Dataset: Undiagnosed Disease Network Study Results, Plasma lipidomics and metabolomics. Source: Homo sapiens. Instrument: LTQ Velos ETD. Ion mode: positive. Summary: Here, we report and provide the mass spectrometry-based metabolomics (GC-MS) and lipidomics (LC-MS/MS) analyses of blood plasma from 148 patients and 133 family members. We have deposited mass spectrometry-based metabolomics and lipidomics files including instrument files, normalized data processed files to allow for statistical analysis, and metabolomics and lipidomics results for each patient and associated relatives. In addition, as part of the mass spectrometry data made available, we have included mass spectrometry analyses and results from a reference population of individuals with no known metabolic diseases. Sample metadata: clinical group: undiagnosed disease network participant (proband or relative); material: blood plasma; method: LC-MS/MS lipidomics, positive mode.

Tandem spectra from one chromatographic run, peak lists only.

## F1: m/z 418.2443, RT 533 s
peak_list <- data.frame(mz = c(401.2669, 402.2562, 359.2216, 363.2441, 331.2868, 383.1917, 275.1154, 361.2644, 345.2331, 373.3256, 410.4805, 305.2225, 123.0843, 384.1898, 271.0893, 307.2429, 289.2594, 279.1530, 193.0421, 99.0433, 245.0959, 291.2010, 137.1383, 157.1837, 391.3878, 342.1905, 233.2078, 319.2899),
  intensity = c(1000, 308, 202, 188, 155, 143, 116, 91, 81, 61, 55, 54, 53, 47, 44, 43, 42, 42, 41, 38, 38, 37, 36, 35, 35, 33, 32, 32))

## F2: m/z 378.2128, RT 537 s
peak_list <- data.frame(mz = c(361.2876, 360.2797, 115.0844, 99.0488, 97.1292, 157.0999, 113.1063, 123.1521, 248.2306, 141.0878, 101.1024, 290.2476, 111.1448, 85.0955, 155.1461, 342.2647, 318.1655, 159.0989, 142.1132, 280.1445, 187.1731, 320.2197, 332.2428, 164.0552, 203.1814, 319.2516, 343.4055, 109.1010),
  intensity = c(1000, 912, 629, 611, 515, 498, 420, 388, 321, 307, 214, 208, 162, 152, 150, 146, 142, 124, 124, 116, 110, 109, 93, 91, 91, 81, 80, 79))

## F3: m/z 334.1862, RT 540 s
peak_list <- data.frame(mz = c(317.1884, 316.2759, 101.0858, 97.0796, 99.1387, 157.1392, 169.1200, 299.1723, 171.1727, 115.1456, 113.0444, 290.2569, 149.0745, 109.1371, 141.1217, 111.1096, 164.0876, 274.1374, 204.1314, 167.1177, 125.1465, 276.1660, 267.2494, 138.8336, 225.2481, 201.0671, 203.1242, 181.1793),
  intensity = c(1000, 697, 266, 266, 213, 205, 191, 187, 177, 168, 159, 158, 156, 133, 118, 117, 113, 111, 95, 91, 68, 66, 62, 60, 56, 54, 53, 50))

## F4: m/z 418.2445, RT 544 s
peak_list <- data.frame(mz = c(360.8398, 123.0808, 109.1017, 331.1880, 401.3088, 149.1324, 335.8301, 359.8237, 359.1848, 401.1671, 131.8584, 107.0858, 239.0164, 361.2794, 95.0846, 139.8924, 133.0755, 266.1010, 209.0051, 279.8513, 397.9722, 125.0957, 290.0119, 115.8570, 361.2519),
  intensity = c(1000, 48, 44, 35, 34, 34, 33, 29, 28, 27, 27, 27, 26, 25, 25, 24, 23, 22, 22, 22, 22, 21, 20, 20, 19))

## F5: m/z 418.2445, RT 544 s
peak_list <- data.frame(mz = c(401.2747, 402.2080, 363.1879, 359.2792, 361.1004, 331.3087, 383.2892, 373.3539, 275.2026, 345.2465, 391.3664, 377.4206, 127.1219, 123.0856, 191.2348, 375.2746, 263.1557, 149.1196, 293.2708, 287.1588, 251.1506, 305.1973, 319.1737, 384.1361, 365.3252, 291.2878, 265.2599, 307.2585),
  intensity = c(1000, 302, 158, 155, 121, 96, 95, 82, 80, 66, 65, 63, 60, 59, 54, 46, 44, 41, 37, 35, 34, 33, 33, 33, 33, 33, 32, 32))

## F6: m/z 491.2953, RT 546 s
peak_list <- data.frame(mz = c(474.4081, 475.2787, 362.2191, 432.4372, 473.4302, 483.6674, 157.0684, 457.2444, 456.3912, 434.3828, 404.1441, 111.1102, 113.0934, 433.5115, 417.2351, 415.3387, 141.1086, 248.2205, 139.1445, 446.4672, 125.1152, 425.2468, 441.3038, 439.3179, 445.4967, 431.7045, 127.0047, 229.2539),
  intensity = c(1000, 732, 308, 286, 273, 234, 173, 153, 101, 95, 91, 90, 90, 83, 82, 78, 75, 72, 71, 67, 66, 63, 58, 58, 57, 56, 55, 54))

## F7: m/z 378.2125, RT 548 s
peak_list <- data.frame(mz = c(360.3096, 361.2158, 99.0584, 97.0277, 157.1467, 141.1705, 248.1051, 115.0964, 113.1426, 123.1124, 318.2355, 111.1088, 231.2023, 171.1011, 101.0091, 343.1309, 95.1309, 137.0622, 342.3086, 139.1093, 304.2221, 290.2437, 193.1075, 320.1293, 155.1476, 278.1086, 85.0500, 109.1213),
  intensity = c(1000, 712, 606, 567, 502, 438, 402, 397, 370, 356, 349, 304, 229, 177, 173, 173, 163, 154, 149, 138, 119, 114, 110, 97, 88, 87, 83, 77))

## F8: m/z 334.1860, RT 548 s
peak_list <- data.frame(mz = c(316.2453, 317.1415, 97.1355, 169.1612, 171.1828, 101.1358, 99.0350, 113.0647, 167.1225, 123.1330, 149.0359, 115.0093, 157.0782, 215.2085, 274.2515, 155.0620, 299.2116, 131.1317, 111.1022, 298.3156, 271.1062, 283.1033, 211.2347, 165.2169, 137.1393, 141.0268, 203.1293, 127.0364),
  intensity = c(1000, 950, 393, 354, 314, 279, 268, 239, 229, 219, 219, 211, 188, 155, 152, 126, 126, 103, 96, 92, 90, 83, 81, 75, 70, 70, 65, 61))

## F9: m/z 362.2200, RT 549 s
peak_list <- data.frame(mz = c(345.1757, 344.2379, 97.0963, 113.1233, 99.0229, 157.1195, 302.3455, 115.0834, 327.1914, 281.7873, 123.1157, 139.1527, 285.2278, 111.1341, 95.1275, 287.1499, 316.2801, 181.1282, 232.2406, 271.1466, 311.1735, 305.2493, 352.7450, 189.2196, 141.1395, 243.1697, 326.1526, 290.3134),
  intensity = c(1000, 301, 231, 207, 207, 151, 127, 113, 105, 91, 88, 88, 85, 83, 81, 75, 70, 64, 61, 61, 54, 52, 51, 49, 47, 46, 45, 42))

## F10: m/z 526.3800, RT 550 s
peak_list <- data.frame(mz = c(508.3833, 507.4325, 184.0847, 185.0633, 186.0906, 506.3605, 509.0578),
  intensity = c(1000, 559, 255, 102, 46, 39, 29))

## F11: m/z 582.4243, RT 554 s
peak_list <- data.frame(mz = c(524.4216, 565.4969, 564.5339, 283.2981, 526.3127, 547.4847, 523.2994, 546.4756, 522.5755, 573.7762, 525.2539, 552.4613, 453.3173, 536.3442, 409.1347, 452.3613, 284.1095, 381.2928, 576.6409, 521.7875, 519.4452, 335.2906, 494.4263, 508.4184, 353.3154, 444.0746, 451.4222, 424.2280),
  intensity = c(1000, 531, 141, 98, 60, 38, 36, 25, 24, 21, 21, 21, 20, 20, 20, 18, 18, 17, 16, 16, 15, 15, 14, 14, 14, 14, 14, 13))

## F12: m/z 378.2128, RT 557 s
peak_list <- data.frame(mz = c(361.1601, 360.2502, 99.1318, 97.0638, 115.1141, 123.0159, 248.1999, 157.1817, 343.3055, 113.1227, 101.0853, 141.1729, 318.2840, 342.3842, 155.1500, 139.1258, 137.1187, 171.1304, 142.1772, 195.2084, 290.3170, 109.1264, 95.1295, 159.1815, 275.3253, 332.1658, 191.1960, 131.1693),
  intensity = c(1000, 913, 675, 544, 459, 402, 378, 290, 285, 266, 257, 244, 202, 188, 182, 131, 128, 127, 124, 122, 114, 111, 111, 96, 85, 85, 76, 75))

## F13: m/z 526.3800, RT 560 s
peak_list <- data.frame(mz = c(184.0736, 526.3779, 104.1070, 185.0773, 186.0780, 508.3670, 105.1102, 283.2647, 199.1325, 343.3123, 268.8162, 456.7369, 91.9626, 91.8648, 385.8916),
  intensity = c(1000, 574, 431, 389, 274, 156, 153, 55, 43, 17, 11, 11, 11, 11, 10))

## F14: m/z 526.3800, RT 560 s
peak_list <- data.frame(mz = c(508.4515, 507.5277, 184.0854, 526.3828, 185.1022, 509.4015, 506.4128, 186.0629, 283.3159, 466.3221),
  intensity = c(1000, 196, 163, 151, 80, 73, 41, 34, 14, 11))

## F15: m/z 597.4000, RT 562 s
peak_list <- data.frame(mz = c(219.2003, 580.3408, 579.2728, 537.0652, 524.3765, 523.7598, 539.3696, 203.2022, 467.2201, 509.3229, 295.2259, 353.2787, 465.2926),
  intensity = c(1000, 253, 72, 54, 42, 26, 23, 20, 18, 17, 12, 12, 10))

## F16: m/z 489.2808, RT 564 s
peak_list <- data.frame(mz = c(471.2337, 429.2560, 472.2228, 480.8316, 401.1756, 445.3236, 431.3504, 359.2358, 415.2814, 443.2540, 453.4077, 283.0973, 444.4609, 377.1796, 389.1256, 454.3295, 357.1086, 426.9433, 255.2678, 289.1124, 304.9254, 299.1631, 267.1389, 341.2700, 343.0235, 477.9191, 461.4501, 413.3553),
  intensity = c(1000, 334, 284, 238, 202, 198, 138, 129, 109, 100, 98, 86, 69, 66, 65, 60, 60, 58, 55, 54, 53, 52, 51, 51, 49, 47, 45, 43))

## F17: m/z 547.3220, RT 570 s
peak_list <- data.frame(mz = c(529.3077, 530.2539, 487.1958, 417.2498, 503.2589, 489.1957, 488.3014, 459.3218, 512.2943, 511.3825, 443.3716, 501.2038, 415.2131, 538.3708, 431.3088, 255.1978, 485.4335, 473.3147, 359.2408, 447.3060, 539.1625, 211.0962, 403.2211, 419.2111, 253.0963, 362.2207, 493.4508, 341.2112),
  intensity = c(1000, 442, 410, 206, 150, 133, 109, 101, 96, 92, 80, 69, 59, 55, 52, 52, 50, 47, 46, 46, 45, 42, 41, 41, 41, 39, 38, 37))

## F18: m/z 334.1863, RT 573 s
peak_list <- data.frame(mz = c(317.1627, 316.2104, 170.9952, 169.1219, 113.0588, 109.0533, 299.1888, 97.0079, 115.0646, 157.1129, 149.0627, 215.2373, 167.0170, 266.9137, 204.1378, 274.2491, 123.1540, 187.0328, 125.1640, 95.1028, 276.2549, 271.0586, 243.1249, 111.1398, 131.1061, 179.1560, 165.0684, 155.1957),
  intensity = c(1000, 698, 383, 267, 240, 213, 208, 202, 175, 160, 154, 143, 122, 115, 113, 102, 75, 68, 66, 64, 64, 61, 59, 56, 53, 52, 51, 49))

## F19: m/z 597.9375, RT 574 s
peak_list <- data.frame(mz = c(581.4960, 538.0375, 579.3977, 580.3886, 537.2153, 467.2780, 539.3323, 540.3693, 510.3364, 351.2327, 409.2311, 509.3111, 353.2279, 295.0942, 523.3497, 309.1604, 563.4674, 395.2387, 411.2610, 465.1913, 325.2729, 253.1593, 365.2670, 468.4461, 562.3598, 237.1188, 381.2033, 293.2028),
  intensity = c(1000, 255, 218, 185, 146, 117, 89, 83, 81, 66, 63, 58, 58, 52, 52, 49, 48, 48, 44, 43, 43, 41, 41, 41, 38, 38, 36, 36))

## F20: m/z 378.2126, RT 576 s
peak_list <- data.frame(mz = c(378.2096, 360.3643, 361.2437, 115.1366, 99.0336, 157.1035, 97.1238, 101.0272, 111.1176, 113.0982, 248.1732, 141.0394, 123.1243, 95.0959, 318.2456, 315.2106, 343.2317, 171.1707, 142.1501, 231.2302, 290.2370, 240.0884, 155.0964, 125.1091, 332.0877, 139.0107, 123.9978, 363.2642),
  intensity = c(1000, 354, 250, 170, 146, 138, 126, 90, 90, 86, 84, 79, 67, 63, 51, 46, 45, 42, 42, 35, 34, 33, 32, 31, 31, 26, 23, 23))

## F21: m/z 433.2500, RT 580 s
peak_list <- data.frame(mz = c(415.2662, 416.2827, 373.2290, 397.2817, 361.2205, 345.2767, 359.1986, 123.0702, 398.1823, 387.4076, 320.7344, 303.1708, 319.1571, 389.2787, 333.3131, 375.2083, 165.1851, 357.2279, 211.1777, 127.1519, 371.3477, 329.2360, 321.3602, 323.0346, 413.8747, 335.2125, 391.3690, 369.3275),
  intensity = c(1000, 594, 180, 125, 119, 98, 78, 76, 74, 73, 73, 72, 70, 68, 67, 66, 60, 50, 49, 44, 42, 41, 40, 39, 37, 37, 36, 35))

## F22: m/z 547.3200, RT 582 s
peak_list <- data.frame(mz = c(529.4299, 487.2653, 530.3704, 417.2757, 489.4755, 459.4138, 528.4476, 503.3745, 511.3507, 512.3579, 485.5735, 501.3000, 488.4417, 433.3404, 473.3465, 443.3080, 471.3658, 343.2438, 515.3511, 211.1116, 357.1809, 538.6292, 255.1482, 447.2622, 377.1454, 431.3597, 469.3133, 309.3232),
  intensity = c(1000, 414, 333, 322, 215, 194, 172, 156, 141, 118, 113, 108, 103, 92, 87, 79, 78, 77, 72, 65, 65, 64, 64, 64, 63, 60, 56, 56))

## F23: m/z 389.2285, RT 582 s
peak_list <- data.frame(mz = c(149.0234, 123.0806, 109.1008, 183.0641, 95.0860, 123.1174, 274.2281, 137.0965, 320.8588, 92.8575, 228.1716, 176.0536),
  intensity = c(1000, 663, 514, 456, 353, 326, 289, 282, 281, 261, 257, 254))

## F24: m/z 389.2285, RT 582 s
peak_list <- data.frame(mz = c(371.2252, 372.2758, 329.1783, 279.2853, 353.3430, 345.2223, 343.3666, 331.2840, 123.0582, 167.0408, 163.1889, 183.1897, 235.2235, 259.2135, 273.1370, 361.2141, 125.0746, 255.2117, 275.2418, 354.4053, 229.1166, 301.2436, 271.3132, 257.2505, 285.2119, 132.1713, 270.2920, 169.1420),
  intensity = c(1000, 699, 230, 188, 156, 141, 109, 103, 77, 69, 63, 63, 62, 61, 59, 56, 56, 56, 53, 52, 52, 48, 46, 45, 45, 45, 43, 42))

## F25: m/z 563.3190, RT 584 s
peak_list <- data.frame(mz = c(545.4084, 503.3600, 433.2739, 282.2751, 544.5404, 505.3381, 546.2874, 501.4173, 533.2817, 475.4117, 528.4201, 527.3771, 319.2360, 449.3175, 519.4744, 487.3694, 517.4276, 489.3781, 321.2563, 361.2289, 335.2101, 431.3508, 281.0320, 377.3610, 403.3334, 363.2764, 435.3635, 389.3279),
  intensity = c(1000, 342, 308, 280, 245, 243, 232, 186, 163, 153, 151, 127, 125, 125, 118, 90, 89, 87, 84, 82, 81, 78, 78, 74, 73, 69, 66, 66))

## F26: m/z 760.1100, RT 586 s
peak_list <- data.frame(mz = c(478.8663, 701.1000, 419.8529, 642.0851, 640.0715, 760.1149, 583.0739, 360.8393, 581.0584, 580.0513, 436.8561, 520.0291, 509.1292, 476.8714, 477.8726, 435.8471, 453.8586, 184.0738, 641.0817, 701.4313, 700.1044, 304.9033, 522.0433, 527.1378),
  intensity = c(1000, 385, 291, 136, 132, 111, 100, 55, 54, 35, 31, 30, 29, 27, 24, 24, 19, 18, 15, 14, 12, 12, 11, 10))

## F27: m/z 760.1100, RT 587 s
peak_list <- data.frame(mz = c(640.1099, 642.1311, 701.1718, 478.8313, 700.2160, 419.8464, 641.3495, 527.1193, 509.2424, 639.2242, 699.5563, 702.3497, 742.4207, 580.0889, 743.6116, 741.4559, 629.3942, 658.1537, 477.0253),
  intensity = c(1000, 773, 556, 435, 141, 110, 67, 64, 63, 54, 42, 37, 34, 33, 32, 31, 25, 23, 22))

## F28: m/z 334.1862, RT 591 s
peak_list <- data.frame(mz = c(317.1151, 316.1718, 171.0420, 115.1308, 169.1382, 97.0626, 167.0692, 113.0601, 299.2295, 157.0257, 99.1079, 149.0532, 101.0846, 111.1463, 298.2155, 143.0795, 109.1198, 155.1155, 123.1267, 131.1142, 274.2164, 204.1188, 187.0767, 215.0282, 271.1745, 95.0987, 306.2023, 289.2586),
  intensity = c(1000, 776, 346, 272, 259, 220, 199, 192, 190, 176, 175, 171, 168, 152, 104, 104, 103, 96, 91, 82, 81, 81, 74, 74, 73, 65, 58, 58))

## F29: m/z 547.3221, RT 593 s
peak_list <- data.frame(mz = c(529.5087, 530.3637, 487.3409, 528.8489, 459.3973, 417.3215, 489.2624, 503.3734, 512.3250, 511.4263, 485.4299, 473.3727, 501.4598, 357.1316, 538.8416, 343.2861, 488.3026, 447.3875, 415.3089, 431.3565, 275.1622, 283.0553, 419.2815, 541.7672, 303.3003, 309.3168, 335.2224, 255.2078),
  intensity = c(1000, 437, 338, 274, 204, 199, 194, 127, 126, 120, 118, 91, 89, 78, 76, 71, 66, 65, 52, 52, 47, 47, 46, 44, 43, 43, 43, 42))

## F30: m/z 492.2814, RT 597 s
peak_list <- data.frame(mz = c(474.4452, 475.2591, 362.1225, 432.2852, 457.3086, 473.4883, 447.3174, 141.0919, 483.6761, 123.1066, 156.9886, 113.0276, 456.2340, 434.2959, 425.2575, 111.1133, 139.0371, 431.3727, 392.3693, 415.2286, 404.2102, 155.1005, 115.1230, 441.2510, 378.2546, 131.0442, 304.0957, 137.1334),
  intensity = c(1000, 589, 322, 272, 251, 197, 140, 126, 116, 95, 91, 91, 87, 82, 78, 78, 71, 70, 68, 64, 64, 62, 60, 59, 58, 56, 55, 54))
